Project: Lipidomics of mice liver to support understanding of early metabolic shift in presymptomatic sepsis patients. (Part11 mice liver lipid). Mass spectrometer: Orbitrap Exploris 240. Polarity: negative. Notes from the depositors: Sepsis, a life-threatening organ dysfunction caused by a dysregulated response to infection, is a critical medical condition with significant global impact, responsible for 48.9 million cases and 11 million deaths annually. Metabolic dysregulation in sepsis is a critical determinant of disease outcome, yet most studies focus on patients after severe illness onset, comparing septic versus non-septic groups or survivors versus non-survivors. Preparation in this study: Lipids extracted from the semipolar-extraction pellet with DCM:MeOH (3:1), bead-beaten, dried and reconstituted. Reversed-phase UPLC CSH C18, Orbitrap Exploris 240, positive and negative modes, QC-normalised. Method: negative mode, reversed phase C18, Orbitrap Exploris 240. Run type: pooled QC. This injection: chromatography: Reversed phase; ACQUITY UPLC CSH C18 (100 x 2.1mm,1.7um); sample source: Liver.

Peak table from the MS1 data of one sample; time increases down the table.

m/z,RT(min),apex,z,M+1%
869.165,7.81,8.8e4,-,-
944.551,7.81,7.8e4,1,49
818.547,7.82,4.2e5,-,-
1026.520,7.82,3.5e5,1,63
928.567,7.82,3.3e5,1,57
964.545,7.82,3.1e5,1,52
880.538,7.82,2.4e5,-,-
820.550,7.82,2.3e5,1,42
998.424,7.82,1.8e5,1,55
914.539,7.82,1.2e5,-,-
669.383,7.82,1.1e5,-,-
1066.410,7.82,1.1e5,-,-
1088.492,7.82,1.1e5,1,47
569.086,7.82,9.7e4,-,-
593.472,7.82,9.7e4,-,-
277.184,7.82,9.6e4,-,-
962.552,7.82,9.4e4,-,-
300.013,7.82,8.5e4,-,-
893.156,7.83,1.6e5,-,-
814.539,7.83,1.5e5,-,-
858.452,7.83,1.5e5,1,57
871.165,7.83,8.8e4,-,-
920.477,7.83,8.7e4,1,80
952.426,7.83,8.1e4,1,90
996.556,7.83,7.6e4,-,-
874.483,7.84,4.9e5,1,52
872.488,7.84,3.3e5,-,-
796.466,7.84,2.7e5,1,52
822.469,7.84,2.6e5,1,69
833.189,7.84,2.4e5,-,-
834.189,7.84,2.1e5,1,82
852.492,7.84,2.1e5,1,70
521.083,7.84,1.8e5,-,-
797.533,7.84,1.8e5,1,49
890.455,7.84,1.3e5,-,-
942.556,7.84,1.1e5,-,-
926.427,7.84,1.0e5,1,53
522.084,7.84,1.0e5,-,-
344.135,7.84,8.0e4,-,-
863.163,7.84,7.6e4,1,85
